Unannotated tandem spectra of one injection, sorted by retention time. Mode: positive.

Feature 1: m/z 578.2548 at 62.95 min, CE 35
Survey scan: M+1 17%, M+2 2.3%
177.0296 15, 285.2043 51, 287.1619 32, 413.2923 57, 416.3334 16, 431.3287 42, 449.0817 23, 485.3492 27, 559.7368 18, 560.3420 100

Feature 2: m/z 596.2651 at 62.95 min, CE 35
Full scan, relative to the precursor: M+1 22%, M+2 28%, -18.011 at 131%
175.0691 2, 435.2471 21, 449.3574 2, 467.3269 22, 489.2533 6, 520.9621 3, 521.6535 3, 564.2726 100, 577.3456 2, 578.3535 10

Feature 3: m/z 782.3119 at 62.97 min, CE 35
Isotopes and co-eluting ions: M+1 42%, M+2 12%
327.2570 7, 455.3904 4, 509.4546 2, 560.3318 3, 578.3071 9, 584.3868 3, 635.3746 17, 653.3458 100, 707.3544 4, 764.3532 3

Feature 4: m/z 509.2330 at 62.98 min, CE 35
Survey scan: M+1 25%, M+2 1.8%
217.0071 23, 241.1188 11, 275.2463 20, 292.2341 8, 362.2913 7, 404.2245 26, 445.4422 5, 463.2390 10, 473.3434 4, 491.3648 100

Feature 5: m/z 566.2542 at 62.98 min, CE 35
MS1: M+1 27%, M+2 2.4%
273.2531 8, 275.2613 9, 316.2630 8, 401.2611 21, 404.3077 15, 419.2608 27, 437.1476 11, 473.3171 13, 548.3061 100, 549.3320 18

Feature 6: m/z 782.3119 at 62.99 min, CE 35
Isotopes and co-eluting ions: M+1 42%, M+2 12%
327.2448 6, 328.2143 5, 579.3312 8, 585.2832 4, 635.5358 5, 636.3788 16, 637.3481 6, 653.5587 27, 654.4134 100, 655.4056 28

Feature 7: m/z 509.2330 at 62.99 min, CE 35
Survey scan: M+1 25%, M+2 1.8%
217.0695 20, 218.1293 8, 275.2266 13, 276.2606 11, 292.1891 8, 404.3416 11, 405.3739 22, 464.3501 9, 491.3842 35, 492.3411 100

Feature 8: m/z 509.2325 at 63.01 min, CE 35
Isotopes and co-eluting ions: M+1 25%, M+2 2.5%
217.0202 20, 241.1408 9, 275.1281 19, 292.1829 8, 362.2955 8, 404.3373 24, 445.2885 5, 463.2790 8, 473.3788 4, 491.2813 100

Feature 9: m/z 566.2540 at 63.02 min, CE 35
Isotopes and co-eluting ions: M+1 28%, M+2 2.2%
271.1075 12, 273.1455 8, 275.2672 9, 316.2962 8, 401.2903 21, 404.3777 13, 419.3206 26, 437.2992 8, 473.3621 13, 548.2441 100

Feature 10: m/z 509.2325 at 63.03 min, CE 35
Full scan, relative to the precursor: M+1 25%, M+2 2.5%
217.0898 31, 241.1477 12, 275.1886 22, 276.1525 10, 292.1571 9, 362.2708 8, 404.2473 25, 405.3586 15, 491.2938 100, 492.3821 66

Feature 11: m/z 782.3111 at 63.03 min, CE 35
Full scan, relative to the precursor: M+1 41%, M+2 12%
327.2656 6, 328.3244 4, 456.3096 4, 579.3668 7, 585.3104 4, 636.3645 17, 637.3901 7, 653.4262 21, 654.4028 100, 655.3688 31

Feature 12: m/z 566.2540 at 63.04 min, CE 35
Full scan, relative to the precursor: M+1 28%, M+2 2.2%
275.1850 9, 316.2912 9, 401.2635 18, 404.2086 15, 419.2470 25, 420.2480 11, 437.1488 12, 473.2805 12, 548.2785 100, 549.2744 17

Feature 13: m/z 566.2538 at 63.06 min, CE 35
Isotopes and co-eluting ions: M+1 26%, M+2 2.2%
271.2156 11, 273.1455 8, 275.1782 8, 316.1903 10, 401.2825 20, 404.2561 16, 419.3032 29, 437.4190 8, 473.3802 15, 548.2488 100

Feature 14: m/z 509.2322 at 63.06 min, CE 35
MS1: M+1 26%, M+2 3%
217.0427 31, 241.2299 12, 275.1974 23, 276.2562 9, 292.2473 9, 362.2407 9, 404.2531 25, 405.2683 14, 491.3160 100, 492.2964 61

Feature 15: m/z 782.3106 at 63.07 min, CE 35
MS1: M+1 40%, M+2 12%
327.2386 6, 328.3260 4, 456.3324 4, 579.3304 8, 636.3911 20, 637.4286 7, 653.5794 30, 654.3703 100, 655.3842 31, 708.3098 5

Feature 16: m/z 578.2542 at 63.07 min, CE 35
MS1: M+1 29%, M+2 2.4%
274.1299 13, 285.1392 50, 287.3115 24, 413.3032 54, 416.2411 14, 431.2731 34, 449.1160 24, 485.3004 21, 560.2847 100, 561.3883 18

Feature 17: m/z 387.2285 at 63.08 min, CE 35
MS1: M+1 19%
215.1699 22, 225.0362 40, 241.1451 12, 258.2234 52, 260.1991 10, 343.4090 14, 352.3271 11, 359.2865 22, 369.2938 30, 370.2924 100

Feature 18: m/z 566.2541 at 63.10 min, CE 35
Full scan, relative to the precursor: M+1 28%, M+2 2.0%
271.1621 11, 275.2832 9, 293.2534 14, 316.2053 11, 401.2818 22, 404.3360 17, 419.2880 32, 437.3232 13, 473.2644 15, 548.2872 100

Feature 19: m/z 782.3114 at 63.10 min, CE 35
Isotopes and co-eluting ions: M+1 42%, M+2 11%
327.2802 8, 455.3004 5, 560.3513 3, 578.3412 8, 584.2664 4, 635.3857 18, 653.3298 100, 654.4081 12, 707.3005 4, 764.3353 3

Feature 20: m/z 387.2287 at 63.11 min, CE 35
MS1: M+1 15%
215.1050 23, 225.1064 36, 241.2193 12, 258.1989 46, 342.2417 10, 343.3668 15, 352.2347 11, 359.3650 20, 369.2310 30, 370.2374 100

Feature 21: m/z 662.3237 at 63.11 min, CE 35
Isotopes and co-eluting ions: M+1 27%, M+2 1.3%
355.3188 32, 387.2214 4, 515.3850 6, 533.2765 100, 587.4245 16, 644.3630 5

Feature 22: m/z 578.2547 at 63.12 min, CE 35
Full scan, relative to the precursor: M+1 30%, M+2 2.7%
274.1027 13, 285.1828 46, 287.2114 26, 413.2952 52, 416.2057 16, 431.2533 34, 449.0663 24, 485.2900 23, 560.2636 100, 561.3411 13

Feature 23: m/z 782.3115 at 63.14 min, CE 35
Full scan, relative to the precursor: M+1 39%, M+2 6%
327.2587 8, 455.2924 4, 560.3555 3, 578.3235 8, 584.2861 4, 635.3860 18, 636.4471 3, 653.3748 100, 654.3500 16, 707.3172 3

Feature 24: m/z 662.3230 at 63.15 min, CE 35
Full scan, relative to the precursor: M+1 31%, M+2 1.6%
355.3513 33, 387.3110 4, 515.4009 6, 533.2827 100, 587.3863 14, 644.5217 4

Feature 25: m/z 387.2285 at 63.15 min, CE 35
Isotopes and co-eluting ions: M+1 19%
215.1278 26, 225.1427 37, 241.1481 15, 258.2245 51, 260.2614 11, 343.3992 17, 352.3458 12, 359.2812 19, 369.4131 32, 370.2929 100

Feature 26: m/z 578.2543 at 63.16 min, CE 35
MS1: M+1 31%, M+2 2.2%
274.2010 12, 285.1527 48, 287.3126 26, 413.2894 56, 416.2368 16, 431.2912 36, 449.1334 22, 485.3137 22, 560.3081 100, 561.3925 16

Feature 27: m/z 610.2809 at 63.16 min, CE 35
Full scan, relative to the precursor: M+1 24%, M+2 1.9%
273.1766 13, 275.2082 10, 316.2517 7, 318.2182 8, 401.3666 20, 413.3433 22, 419.3161 31, 448.4242 7, 463.2756 18, 592.3658 100

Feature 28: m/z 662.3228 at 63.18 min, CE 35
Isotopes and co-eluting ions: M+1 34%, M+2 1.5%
355.3868 31, 387.2432 4, 515.3900 7, 533.2601 100, 587.3609 14, 644.3994 6

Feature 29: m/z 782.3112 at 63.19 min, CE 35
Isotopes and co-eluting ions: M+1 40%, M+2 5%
327.2032 8, 455.2999 5, 560.3514 3, 578.2545 9, 584.1914 4, 635.3672 18, 636.3262 5, 653.3630 100, 654.4456 23, 707.3216 3

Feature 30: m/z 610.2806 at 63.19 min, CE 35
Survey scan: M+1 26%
273.1344 15, 275.2183 12, 316.3199 8, 318.1903 8, 401.2205 29, 413.3326 12, 419.2982 34, 463.3016 15, 574.2808 7, 592.3515 100

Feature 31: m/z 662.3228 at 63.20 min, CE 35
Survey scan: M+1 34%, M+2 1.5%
355.3665 24, 356.4277 7, 387.3167 2, 515.4013 6, 533.3152 100, 534.3445 29, 587.3727 13, 588.4813 4, 644.3734 4

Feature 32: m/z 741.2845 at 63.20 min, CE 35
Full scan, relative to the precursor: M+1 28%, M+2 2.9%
594.3311 100, 595.3907 2, 611.3421 2, 612.3837 38, 723.3844 6

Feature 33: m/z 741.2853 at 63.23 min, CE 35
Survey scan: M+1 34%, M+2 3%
594.3195 100, 611.3257 2, 612.3694 35, 723.3331 5

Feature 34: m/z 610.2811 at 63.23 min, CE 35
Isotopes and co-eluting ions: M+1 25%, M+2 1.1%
273.1262 17, 274.0922 7, 275.1637 12, 316.2583 9, 318.1602 7, 401.2305 29, 413.2754 10, 419.3182 34, 463.3850 13, 592.2937 100

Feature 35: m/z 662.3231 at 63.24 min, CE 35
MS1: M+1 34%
355.3132 28, 356.4322 11, 387.1956 3, 515.4389 6, 516.4971 3, 533.2665 100, 534.3779 49, 587.3378 13, 588.4282 9, 644.3653 4

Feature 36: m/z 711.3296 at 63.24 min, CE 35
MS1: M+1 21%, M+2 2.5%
259.1937 76, 308.1830 30, 340.3923 17, 342.3569 19, 388.4401 21, 419.2661 35, 437.3301 33, 566.3778 52, 584.2601 100, 693.4197 43

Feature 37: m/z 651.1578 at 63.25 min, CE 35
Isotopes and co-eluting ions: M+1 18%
271.0995 100, 403.3254 2, 433.1813 7, 475.1613 2, 519.1573 66, 565.1411 7, 633.1791 4

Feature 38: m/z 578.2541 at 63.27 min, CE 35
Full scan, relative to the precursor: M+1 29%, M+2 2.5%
285.1277 56, 287.1923 31, 328.2371 12, 413.2442 63, 416.3136 21, 431.3064 39, 449.2815 16, 485.3019 25, 559.4285 28, 560.3204 100

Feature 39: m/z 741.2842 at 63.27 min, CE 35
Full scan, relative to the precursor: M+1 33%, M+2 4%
594.3138 100, 611.4203 3, 612.3179 34, 723.4012 5

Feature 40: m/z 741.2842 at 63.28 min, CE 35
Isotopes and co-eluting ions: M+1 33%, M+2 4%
594.3668 100, 595.3221 29, 612.2932 48, 613.3820 11, 723.3386 6, 724.2938 3

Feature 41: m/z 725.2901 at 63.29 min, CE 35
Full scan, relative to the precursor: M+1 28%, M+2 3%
277.2141 13, 320.1428 11, 431.1083 5, 449.2387 11, 527.3159 3, 578.2696 5, 579.4286 3, 596.2511 100, 706.2705 5, 707.3361 8

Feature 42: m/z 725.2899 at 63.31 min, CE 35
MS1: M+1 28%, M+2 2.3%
277.1655 14, 320.1274 11, 364.3843 3, 431.2432 5, 449.2241 11, 578.3702 6, 579.4149 3, 596.2956 100, 706.2354 5, 707.3495 7

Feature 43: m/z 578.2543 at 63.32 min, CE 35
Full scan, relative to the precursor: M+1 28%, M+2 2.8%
285.1985 43, 287.1829 23, 328.3146 16, 413.3074 58, 416.3256 18, 431.2332 33, 449.2766 15, 485.3254 23, 559.5097 64, 560.3517 100

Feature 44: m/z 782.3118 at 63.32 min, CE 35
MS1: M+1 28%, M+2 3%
327.2677 7, 455.3903 4, 509.3279 2, 560.3663 3, 578.3190 9, 584.1972 2, 635.4064 19, 653.3565 100, 707.4135 4, 764.4431 4

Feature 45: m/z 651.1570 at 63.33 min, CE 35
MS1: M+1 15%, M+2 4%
271.1433 100, 433.1189 3, 475.2753 3, 519.1168 72, 565.1490 7

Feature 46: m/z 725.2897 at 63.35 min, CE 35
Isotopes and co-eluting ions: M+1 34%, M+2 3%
277.2705 11, 320.2175 10, 364.3566 3, 431.2822 5, 449.2595 11, 578.3164 5, 579.4116 3, 596.2923 100, 706.3252 4, 707.3574 5

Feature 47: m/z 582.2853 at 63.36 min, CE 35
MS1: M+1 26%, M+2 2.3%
275.2552 2, 435.3038 100, 453.2021 19, 507.3465 10, 550.3096 8, 564.3582 6

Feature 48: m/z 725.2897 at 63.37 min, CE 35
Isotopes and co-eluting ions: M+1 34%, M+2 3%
277.1984 11, 320.1461 11, 431.2365 5, 449.2080 13, 527.2316 3, 578.3264 4, 579.3019 4, 596.2972 100, 597.3553 18, 707.3150 6

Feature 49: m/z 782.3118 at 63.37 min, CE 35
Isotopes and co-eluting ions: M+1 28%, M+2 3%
327.3015 5, 455.2328 5, 509.4062 3, 560.3474 2, 578.2119 7, 584.2518 3, 635.2911 17, 653.4092 100, 707.3306 4, 764.4122 5

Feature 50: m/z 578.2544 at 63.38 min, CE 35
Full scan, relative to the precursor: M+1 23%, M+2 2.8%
234.1632 21, 285.2454 43, 287.2358 21, 328.2936 32, 413.3102 49, 431.2600 31, 449.2368 16, 485.2759 20, 559.4300 91, 560.3356 100

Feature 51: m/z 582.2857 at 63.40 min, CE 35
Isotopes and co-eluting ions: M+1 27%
275.2483 2, 350.2057 2, 435.2977 100, 453.2487 18, 507.3302 9, 550.3675 6, 564.3409 4

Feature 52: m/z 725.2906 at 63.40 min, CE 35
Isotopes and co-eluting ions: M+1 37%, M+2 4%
277.2307 11, 320.1933 12, 431.2603 5, 449.2079 13, 527.2830 4, 578.3919 5, 579.3475 3, 596.2974 100, 597.2953 17, 707.3306 6

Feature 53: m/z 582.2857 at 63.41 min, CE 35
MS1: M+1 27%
275.2461 2, 435.3280 100, 436.2874 21, 453.2163 23, 454.3074 3, 507.2764 8, 508.3068 2, 550.2894 5, 564.3280 3

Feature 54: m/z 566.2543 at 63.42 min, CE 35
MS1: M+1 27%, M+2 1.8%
274.1824 11, 401.2823 16, 404.4404 10, 419.3138 100, 420.3840 22, 437.2154 33, 473.3714 12, 491.2909 12, 548.3131 77, 549.3106 23

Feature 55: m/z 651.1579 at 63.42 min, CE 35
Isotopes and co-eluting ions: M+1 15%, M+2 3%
271.0751 100, 433.1829 5, 475.1099 4, 519.2055 64, 565.1711 5, 633.3975 2

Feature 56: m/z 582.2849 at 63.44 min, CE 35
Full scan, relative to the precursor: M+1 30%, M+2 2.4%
275.3147 2, 435.3300 100, 453.1990 17, 507.3288 9, 550.3675 4, 564.3383 4

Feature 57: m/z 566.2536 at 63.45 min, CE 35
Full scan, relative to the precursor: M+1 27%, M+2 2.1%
179.0783 4, 271.1002 10, 401.2393 8, 404.3649 7, 419.2934 100, 433.1105 5, 437.2228 23, 473.3414 6, 491.2890 9, 548.2597 41

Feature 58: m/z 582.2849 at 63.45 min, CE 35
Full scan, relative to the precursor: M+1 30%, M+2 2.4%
435.3535 100, 436.4087 17, 453.2214 22, 454.2206 3, 507.3357 8, 550.3589 3, 564.3167 4

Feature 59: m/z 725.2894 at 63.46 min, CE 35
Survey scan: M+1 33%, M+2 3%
277.1922 9, 320.0894 10, 431.1780 5, 449.2017 12, 527.3069 4, 578.3160 5, 579.2941 3, 596.3124 100, 597.3052 19, 707.2670 8

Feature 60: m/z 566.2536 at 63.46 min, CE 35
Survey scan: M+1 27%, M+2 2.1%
274.1454 5, 401.2997 6, 404.4186 5, 419.3243 100, 420.3032 18, 437.1670 26, 438.2179 4, 491.2880 8, 548.2867 30, 549.3204 6

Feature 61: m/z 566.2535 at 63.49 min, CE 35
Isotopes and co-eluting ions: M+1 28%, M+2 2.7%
179.0695 3, 271.1255 4, 274.1208 3, 334.2390 4, 401.2560 4, 419.3126 100, 437.1843 18, 473.2861 3, 491.2304 9, 548.3375 19

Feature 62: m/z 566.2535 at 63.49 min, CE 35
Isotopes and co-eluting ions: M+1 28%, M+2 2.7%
274.1118 5, 334.2524 3, 401.2957 4, 404.2764 3, 419.2961 100, 420.2649 16, 437.1748 24, 491.2724 9, 548.2802 20, 549.3074 3

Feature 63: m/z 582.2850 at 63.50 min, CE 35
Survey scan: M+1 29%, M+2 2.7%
275.2314 2, 435.3903 100, 436.3393 16, 453.1884 21, 454.2462 3, 507.3272 9, 508.3124 2, 550.3040 2, 564.3117 4

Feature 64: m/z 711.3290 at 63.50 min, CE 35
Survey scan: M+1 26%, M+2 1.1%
259.2207 39, 342.3199 11, 386.3282 27, 419.2139 18, 437.3005 29, 455.2430 16, 566.2945 58, 584.2114 100, 649.3746 11, 693.3740 37

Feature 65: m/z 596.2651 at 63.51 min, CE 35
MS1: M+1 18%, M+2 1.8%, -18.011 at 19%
435.3295 10, 449.3085 4, 467.3242 12, 489.2130 6, 521.3632 4, 546.3474 4, 564.2949 100, 577.5836 4, 578.4273 10

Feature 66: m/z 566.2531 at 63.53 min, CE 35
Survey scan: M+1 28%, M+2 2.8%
179.0750 2, 274.1595 3, 334.2978 3, 401.3096 3, 419.3248 100, 437.1520 16, 473.3606 2, 491.3525 8, 548.3215 12

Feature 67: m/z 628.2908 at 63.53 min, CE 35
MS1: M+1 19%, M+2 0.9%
467.3243 2, 564.2924 5, 596.2286 100, 610.3985 3

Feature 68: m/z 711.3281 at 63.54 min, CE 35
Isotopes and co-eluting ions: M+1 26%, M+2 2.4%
259.2338 35, 274.1265 11, 308.1741 12, 342.3262 14, 386.2831 32, 419.2703 24, 437.2248 27, 566.3080 44, 584.2149 100, 693.3851 21

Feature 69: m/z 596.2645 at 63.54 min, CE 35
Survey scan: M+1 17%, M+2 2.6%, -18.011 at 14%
257.2642 3, 435.2610 16, 467.2848 12, 489.2643 4, 521.2841 3, 546.3671 5, 564.2803 100, 577.7974 5, 578.5013 8

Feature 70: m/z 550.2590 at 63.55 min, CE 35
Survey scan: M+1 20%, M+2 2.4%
242.1395 8, 265.2484 14, 351.2602 26, 372.4490 31, 393.2582 17, 421.2731 100, 475.2373 14, 493.4669 12, 531.4531 29, 532.3390 41

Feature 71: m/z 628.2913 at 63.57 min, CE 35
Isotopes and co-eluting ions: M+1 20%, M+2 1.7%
467.2457 2, 564.3873 4, 596.2438 100, 610.4564 3

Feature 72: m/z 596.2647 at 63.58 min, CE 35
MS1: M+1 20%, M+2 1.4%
257.2221 3, 435.2725 16, 467.3279 9, 489.2819 6, 546.3982 5, 564.3058 100, 577.6116 4, 578.3629 8

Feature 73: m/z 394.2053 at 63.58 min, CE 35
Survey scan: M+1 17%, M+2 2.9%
234.2746 15, 245.2957 14, 273.2956 47, 275.3081 14, 307.2693 87, 318.2946 100, 322.2013 11, 350.2217 50, 362.1560 75, 376.2758 13

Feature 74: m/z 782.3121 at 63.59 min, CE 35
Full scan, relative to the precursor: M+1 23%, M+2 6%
327.1785 5, 455.4382 3, 509.3730 3, 560.3186 7, 578.2054 20, 584.3942 3, 635.3298 15, 653.4032 100, 707.4162 5, 764.5106 6

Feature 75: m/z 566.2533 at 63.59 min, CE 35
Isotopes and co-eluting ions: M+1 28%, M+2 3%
274.1827 5, 419.2880 26, 420.2977 100, 421.2716 30, 437.1600 5, 438.1752 23, 439.3162 5, 492.3577 9, 549.3060 13, 550.4081 5

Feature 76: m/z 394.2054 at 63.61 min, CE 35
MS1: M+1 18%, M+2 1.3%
245.1280 11, 273.1852 40, 275.2047 11, 291.0293 10, 307.2505 87, 318.2564 100, 322.2540 10, 350.3115 44, 362.2083 65, 376.3043 13

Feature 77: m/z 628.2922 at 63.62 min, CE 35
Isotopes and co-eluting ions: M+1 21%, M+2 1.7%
467.3076 4, 564.2651 4, 596.2609 100

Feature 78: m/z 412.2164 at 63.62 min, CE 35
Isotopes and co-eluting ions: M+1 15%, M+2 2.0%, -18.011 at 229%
177.0160 14, 348.0618 32, 356.3432 12, 362.2353 11, 366.1891 24, 367.2625 20, 394.3183 100, 395.2175 32, 402.8102 25, 403.4174 18

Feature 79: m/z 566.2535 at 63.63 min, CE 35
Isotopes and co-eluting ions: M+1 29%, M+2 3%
419.2947 29, 420.3197 100, 421.2454 36, 437.1697 5, 438.1577 21, 439.2573 9, 492.3159 8, 493.4222 4, 549.3035 15, 550.3499 5

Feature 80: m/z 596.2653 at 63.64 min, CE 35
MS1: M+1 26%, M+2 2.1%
435.3063 11, 436.3599 19, 468.3001 6, 490.1986 7, 546.2487 4, 547.2341 5, 564.4058 51, 565.2772 100, 578.5259 4, 579.3057 16

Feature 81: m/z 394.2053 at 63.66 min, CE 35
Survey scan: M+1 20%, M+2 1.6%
245.2935 12, 273.1659 41, 275.2855 12, 291.2419 10, 307.1874 84, 318.2458 100, 322.2573 10, 350.2414 50, 362.1796 74, 376.2816 12

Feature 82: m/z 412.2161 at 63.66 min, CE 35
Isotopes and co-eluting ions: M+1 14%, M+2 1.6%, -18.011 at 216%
290.2825 13, 291.2728 42, 351.9843 17, 366.2926 18, 375.1588 15, 380.2339 38, 389.4082 15, 393.4372 45, 394.3391 100, 402.8780 18

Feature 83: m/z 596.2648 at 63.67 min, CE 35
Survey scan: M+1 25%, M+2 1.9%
435.2857 14, 436.3496 16, 467.2702 4, 490.2700 6, 521.3143 4, 547.3367 4, 564.2343 60, 565.2195 100, 578.2755 8, 579.3128 17

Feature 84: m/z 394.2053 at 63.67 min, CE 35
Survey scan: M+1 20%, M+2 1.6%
273.1686 23, 274.2249 36, 307.1612 64, 308.2713 87, 319.3029 100, 350.1664 17, 351.2750 54, 362.2972 63, 363.1878 78, 377.2729 35

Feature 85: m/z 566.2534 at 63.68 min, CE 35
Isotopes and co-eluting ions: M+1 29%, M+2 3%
419.2849 25, 420.2995 100, 421.2632 32, 437.1585 5, 438.1542 22, 439.2645 9, 492.3427 9, 493.3997 4, 549.2777 17, 550.3367 8

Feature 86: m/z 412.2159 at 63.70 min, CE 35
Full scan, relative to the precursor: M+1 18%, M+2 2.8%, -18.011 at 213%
348.4109 45, 357.2217 23, 366.2921 34, 379.0985 20, 380.1960 32, 393.7239 100, 394.3903 90, 395.3525 42, 402.7030 43, 403.4196 31

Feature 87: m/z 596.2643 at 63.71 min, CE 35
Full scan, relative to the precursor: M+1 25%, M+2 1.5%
435.2505 14, 436.3388 19, 490.3058 7, 521.3681 5, 522.3836 6, 552.5814 6, 564.2871 63, 565.2439 100, 578.3765 11, 579.3249 15

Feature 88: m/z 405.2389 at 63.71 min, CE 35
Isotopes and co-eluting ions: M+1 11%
195.0173 28, 196.0228 83, 213.0904 41, 239.1001 23, 258.2634 7, 276.2388 26, 294.2654 18, 370.3408 10, 387.3215 100, 388.2263 22

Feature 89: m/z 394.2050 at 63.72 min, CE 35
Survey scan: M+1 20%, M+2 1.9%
274.3017 36, 307.1668 45, 308.2354 100, 318.2051 52, 319.3009 92, 350.2986 31, 351.3568 45, 362.2296 47, 363.1597 80, 377.3607 31

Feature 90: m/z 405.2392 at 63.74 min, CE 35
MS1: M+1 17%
195.0816 31, 196.0442 72, 213.0796 45, 239.0952 21, 276.2128 25, 294.1976 17, 359.3357 7, 370.3510 10, 387.2971 100, 388.3316 21

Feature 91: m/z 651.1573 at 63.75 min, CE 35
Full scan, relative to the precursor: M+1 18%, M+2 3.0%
271.0866 100, 433.1281 6, 475.1459 3, 519.1342 72, 565.2466 5, 632.5561 2, 633.4256 3

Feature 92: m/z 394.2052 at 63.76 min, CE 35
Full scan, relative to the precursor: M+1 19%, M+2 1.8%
273.2116 29, 274.1714 33, 307.2138 37, 308.3263 66, 318.1902 51, 319.2941 100, 351.3546 38, 362.1508 51, 363.1572 63, 377.2439 36

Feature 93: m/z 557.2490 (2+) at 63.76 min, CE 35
441.3093 9, 441.9186 4, 484.1771 4, 492.8813 100, 519.9987 26, 525.7415 3, 548.2295 4, 548.8690 7, 838.4984 9, 839.5220 4

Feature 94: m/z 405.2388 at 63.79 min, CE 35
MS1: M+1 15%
195.1126 26, 196.0259 76, 213.1293 43, 239.1628 22, 258.3033 7, 276.1896 25, 294.2718 15, 370.2992 8, 387.3007 100, 388.2774 16

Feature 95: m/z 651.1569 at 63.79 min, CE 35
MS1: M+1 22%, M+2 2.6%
271.0778 100, 403.2867 3, 433.0556 5, 475.1594 4, 519.1946 69, 565.1046 7, 633.3384 2

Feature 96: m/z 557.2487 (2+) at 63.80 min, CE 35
419.8859 3, 441.3328 8, 484.1030 4, 492.9108 100, 519.8382 16, 520.4588 5, 548.7347 6, 763.5833 3, 838.4422 9, 839.5340 4

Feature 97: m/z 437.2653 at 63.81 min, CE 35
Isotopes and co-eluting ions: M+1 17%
345.3983 5, 363.4376 5, 381.3476 6, 401.2816 3, 402.2878 3, 419.3081 100, 428.2439 3

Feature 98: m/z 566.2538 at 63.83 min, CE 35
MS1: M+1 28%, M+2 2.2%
259.2033 8, 401.3033 12, 404.2548 10, 419.2838 100, 420.3476 25, 437.1187 45, 438.2839 7, 491.3328 11, 548.2570 57, 549.3056 14

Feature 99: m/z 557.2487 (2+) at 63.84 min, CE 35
419.7924 3, 441.3069 9, 484.2982 3, 492.9140 100, 519.8306 18, 520.4794 6, 548.7217 9, 763.4503 3, 838.4590 8, 984.5103 5

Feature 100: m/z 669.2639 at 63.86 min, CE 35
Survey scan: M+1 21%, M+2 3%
233.1492 4, 308.1599 100, 316.3295 6, 362.3419 47, 539.6820 4, 651.3685 4, 659.6926 3

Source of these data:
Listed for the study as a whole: Petroselinum crispum, blank sample
Instrument: LTQ-FT (Thermo Fisher Scientific)
Sample: organism: Petroselinum crispum; cultivar: Paramount; treatment: cultivation shelf grown
Data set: LC-MS analysis of parsley
Repository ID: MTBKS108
